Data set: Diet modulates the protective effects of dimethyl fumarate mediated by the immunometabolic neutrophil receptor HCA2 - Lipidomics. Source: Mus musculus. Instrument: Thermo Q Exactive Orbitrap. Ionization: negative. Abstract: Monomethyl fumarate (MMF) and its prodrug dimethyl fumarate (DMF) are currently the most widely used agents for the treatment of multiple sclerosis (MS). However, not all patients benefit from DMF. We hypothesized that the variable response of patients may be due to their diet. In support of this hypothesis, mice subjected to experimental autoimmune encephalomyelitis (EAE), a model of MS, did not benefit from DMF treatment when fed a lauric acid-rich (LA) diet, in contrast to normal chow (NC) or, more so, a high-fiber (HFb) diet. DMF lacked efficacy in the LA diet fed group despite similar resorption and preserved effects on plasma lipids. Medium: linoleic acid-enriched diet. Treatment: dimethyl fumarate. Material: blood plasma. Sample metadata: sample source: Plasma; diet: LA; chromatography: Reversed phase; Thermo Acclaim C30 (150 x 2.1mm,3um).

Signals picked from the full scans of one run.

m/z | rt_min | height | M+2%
1297.692 | 4.13 | 2.3e5 | -
1730.999 | 4.13 | 1.9e5 | -
1888.041 | 4.13 | 1.4e5 | -
1222.664 | 4.13 | 1.4e5 | -
1271.726 | 4.13 | 1.4e5 | -
1253.716 | 4.13 | 1.3e5 | -
592.322 | 4.13 | 1.2e5 | -
1217.671 | 4.13 | 1.2e5 | -
1339.712 | 4.13 | 1.0e5 | -
1285.658 | 4.13 | 9.9e4 | -
1309.703 | 4.13 | 9.1e4 | -
638.405 | 4.15 | 2.9e5 | -
713.130 | 4.15 | 2.5e5 | -
616.285 | 4.15 | 2.0e5 | -
578.383 | 4.15 | 1.4e5 | -
694.309 | 4.15 | 1.2e5 | -
706.345 | 4.15 | 1.0e5 | -
565.289 | 4.15 | 7.3e4 | -
279.233 | 4.15 | 6.1e4 | -
468.315 | 4.15 | 4.9e4 | -
1025.319 | 4.15 | 4.8e4 | -
349.242 | 4.15 | 4.7e4 | -
772.326 | 4.18 | 5.9e5 | 12
840.313 | 4.18 | 3.2e5 | 11
748.364 | 4.18 | 1.1e5 | -
1499.651 | 4.18 | 1.1e5 | -
752.260 | 4.18 | 9.0e4 | -
762.297 | 4.18 | 8.3e4 | -
816.353 | 4.18 | 6.4e4 | -
347.221 | 4.18 | 6.1e4 | -
1071.323 | 4.18 | 5.6e4 | -
789.315 | 4.18 | 5.4e4 | -
1567.640 | 4.18 | 5.4e4 | -
857.302 | 4.18 | 4.7e4 | -
820.249 | 4.18 | 4.5e4 | -
825.110 | 4.20 | 4.3e5 | 28
908.302 | 4.20 | 2.1e5 | -
976.289 | 4.20 | 1.5e5 | -
1205.669 | 4.20 | 9.6e4 | -
797.114 | 4.20 | 8.1e4 | -
